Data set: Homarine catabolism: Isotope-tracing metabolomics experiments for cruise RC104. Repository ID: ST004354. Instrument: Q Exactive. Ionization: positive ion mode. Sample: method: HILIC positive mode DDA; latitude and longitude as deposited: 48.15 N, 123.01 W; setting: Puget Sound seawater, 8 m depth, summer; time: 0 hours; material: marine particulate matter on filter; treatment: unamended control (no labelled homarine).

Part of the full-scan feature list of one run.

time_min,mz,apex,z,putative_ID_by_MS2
18.75,95.0495,8.3e4,-,
18.75,84.0118,6.1e4,-,
18.85,165.0638,4.6e4,-,
18.87,95.0495,8.1e4,-,
18.96,95.0495,8.7e4,-,
18.99,166.0460,7.3e5,-,
19.33,165.0639,4.6e4,-,
19.47,95.0495,9.0e4,-,
19.55,175.1188,1.1e5,1,Arginine; C6H14N4O2 [M+H]+
19.62,165.0639,4.6e4,-,
19.67,102.0342,1.4e5,-,
19.84,115.1231,3.3e5,-,
19.94,95.0495,1.1e5,-,
20.35,82.5376,1.1e5,-,
20.81,195.9742,5.5e4,-,
20.88,95.0496,1.3e5,-,
21.02,119.0397,5.1e4,-,
21.38,95.0495,1.4e5,-,
21.40,165.0639,4.6e4,-,
21.63,95.0495,1.5e5,-,
22.40,339.2638,9.1e4,-,
22.47,171.1126,6.4e4,-,
22.63,194.0845,4.8e4,-,C7H16NO3S+
22.75,95.0495,1.9e5,-,
22.95,143.0395,1.7e5,1,
23.02,119.0397,8.3e4,-,
23.02,165.0639,4.7e4,-,
23.07,156.9825,5.0e4,-,
23.09,165.0700,3.0e5,-,
23.09,183.0283,2.1e5,-,
23.12,139.1228,5.9e4,-,
23.14,182.0314,1.8e5,-,
23.14,125.0445,9.4e4,-,
23.16,165.0639,5.5e4,-,
23.21,199.0413,1.7e5,1,
23.21,239.0211,1.5e5,-,
23.23,123.0404,1.3e7,-,
23.23,95.0495,3.3e5,-,
23.23,269.0101,9.8e4,1,
23.23,240.0218,6.4e4,-,
23.23,284.9876,6.2e4,-,
23.23,241.0187,6.0e4,1,
23.23,227.0179,4.6e4,-,
23.26,125.0379,1.9e6,1,
23.26,181.0307,7.5e5,1,
23.26,197.0083,3.8e5,1,
23.26,312.9999,2.6e5,1,
23.26,140.0041,7.8e4,-,
23.26,184.0566,6.2e4,-,
23.26,102.1281,5.0e4,-,
23.28,166.0460,1.1e6,1,
23.28,231.9827,1.2e5,-,
23.28,84.0118,1.1e5,-,
23.30,141.0507,3.3e6,1,
23.30,139.0178,2.4e6,-,
23.30,124.0412,1.6e6,1,
23.30,75.1004,1.4e5,-,
23.30,171.9592,6.1e4,-,
23.32,124.0436,5.4e5,1,
23.32,314.9974,7.6e4,-,
23.34,225.0204,1.5e5,1,
23.34,119.0397,9.8e4,-,
23.34,125.0196,7.8e4,-,
23.34,167.0493,5.8e4,-,
23.39,328.9774,5.6e4,-,
23.43,116.0021,2.5e5,-,
23.45,118.0351,2.9e5,-,
23.45,182.0235,2.0e5,-,
23.45,318.1117,1.3e5,1,
23.45,116.1071,5.4e4,-,
23.47,259.1472,1.2e6,1,
23.47,240.9979,6.8e4,-,
23.47,159.0076,5.2e4,-,
23.53,155.9817,3.7e5,-,
23.53,142.0540,1.4e5,-,
23.55,95.0495,7.5e5,-,
23.55,140.9970,1.2e5,-,
23.55,140.0041,8.4e4,-,
23.60,73.5323,4.6e4,-,
23.64,119.0397,9.1e4,-,
23.64,83.0380,6.8e4,-,
23.64,156.9825,4.5e4,-,
23.66,190.9562,5.8e4,-,
23.71,216.0959,7.8e4,-,
23.71,157.9793,5.5e4,-,
23.75,173.9923,8.5e4,1,
23.77,95.0495,8.3e5,-,
23.79,118.0350,3.7e5,-,
23.79,157.0283,1.1e5,-,
23.79,159.0302,4.7e4,-,
23.79,156.9826,4.6e4,-,
23.84,182.0773,1.4e5,-,
23.86,176.0253,5.6e4,-,
23.91,82.0143,8.8e5,-,
23.91,116.0020,3.0e5,-,
23.91,151.0351,4.9e4,-,
23.92,100.0247,2.2e6,-,
23.92,97.9917,2.1e6,-,
23.92,83.0151,1.2e5,-,
23.92,83.0380,6.8e4,-,
23.92,160.0123,6.7e4,-,
23.92,159.0155,6.6e4,-,
23.95,102.0222,3.3e5,-,
23.95,130.9328,5.7e4,-,
23.95,101.9845,4.7e4,-,
23.97,95.0495,8.8e5,-,
23.97,143.0300,2.0e5,-,
23.97,84.0118,1.4e5,-,
23.97,120.0237,7.6e4,-,
23.99,74.0607,2.7e5,-,
23.99,158.0148,2.2e5,-,
24.01,132.9658,1.0e5,-,
24.01,101.0280,5.1e4,-,
24.01,159.0302,4.9e4,-,
24.03,101.0255,3.0e5,-,
24.03,99.0407,5.5e4,-,
24.05,114.9555,4.6e4,-,
24.08,118.0350,4.5e5,1,
24.10,391.2839,1.9e5,-,
24.10,195.9742,7.1e4,-,
24.10,154.9477,6.8e4,-,
24.10,159.0613,6.4e4,-,
24.12,83.0381,7.0e4,-,
24.16,120.0326,6.7e4,-,
24.22,220.9193,8.9e4,-,
24.22,219.9891,4.6e4,-,
24.24,98.9906,5.7e4,-,
24.28,222.9523,4.7e4,-,
24.32,83.0378,9.7e4,-,
24.32,80.9803,7.4e4,-,
24.34,122.0063,1.7e6,1,
24.34,95.0495,1.1e6,-,
24.34,137.9837,3.7e5,-,
24.34,244.9343,9.6e4,-,
24.37,96.9576,3.9e5,-,
24.37,163.0326,1.8e5,-,
24.37,140.0167,1.3e5,1,
24.37,284.9266,1.1e5,1,
24.40,165.0120,1.0e5,-,
24.40,140.9713,7.4e4,-,
24.40,350.8983,5.8e4,-,
24.44,123.0071,1.8e5,-,
24.44,260.9117,7.4e4,-,
24.45,103.0506,1.3e5,-,
24.45,484.8950,4.9e4,-,
24.47,163.9778,6.5e4,-,
24.47,113.0711,6.0e4,-,
24.47,416.8699,5.4e4,-,
24.47,112.0952,4.9e4,-,
24.48,95.0495,1.1e6,-,
24.48,180.9395,6.5e4,-,
24.50,180.9637,6.1e4,-,
24.52,128.9786,5.7e4,-,
24.54,161.9986,1.8e5,-,
24.54,391.2836,1.3e5,-,
24.56,128.9802,1.2e5,-,
24.56,189.9571,1.0e5,-,
24.56,242.9138,9.0e4,-,
24.60,119.0816,2.3e5,-,
24.60,581.8361,6.1e4,-,
24.60,312.8827,4.9e4,-,
24.62,76.0399,1.0e5,-,
24.62,215.0864,8.1e4,-,
24.66,294.9120,6.2e4,-,
24.66,480.8475,5.7e4,-,
24.68,103.0869,3.4e5,-,
24.68,145.0970,6.9e4,-,
24.68,160.0227,4.6e4,-,
24.69,129.3325,2.2e5,-,
24.69,128.9804,1.4e5,-,
24.69,128.9332,5.7e4,-,
24.69,188.9481,4.9e4,-,
24.71,95.0495,1.2e6,-,
24.71,301.9834,6.4e4,-,
24.71,588.8704,5.0e4,-,
24.71,564.8294,4.8e4,-,
24.73,61.0403,2.3e5,-,
24.73,528.8482,6.2e4,-,
24.73,245.0952,6.0e4,-,
24.73,508.8350,5.8e4,-,
24.75,119.0816,2.4e5,-,
24.75,602.3479,7.8e4,-,
24.77,455.8447,6.0e4,-,
24.77,253.9315,5.8e4,-,
24.79,129.3330,2.5e5,-,
24.79,541.8167,6.7e4,-,
24.79,742.7425,6.1e4,-,
24.79,770.8128,4.5e4,-,
24.80,74.0607,1.3e6,-,
24.80,101.0712,2.4e5,-,
24.80,652.8558,7.3e4,-,
24.80,802.7823,6.6e4,-,
24.80,336.8977,5.8e4,-,
24.80,99.0556,4.9e4,-,
24.81,128.9802,1.6e5,-,
24.81,140.0818,9.6e4,-,
24.81,87.0558,7.7e4,-,
24.81,583.8095,5.9e4,-,
24.83,895.7841,1.1e5,-,
24.83,591.8580,8.5e4,-,
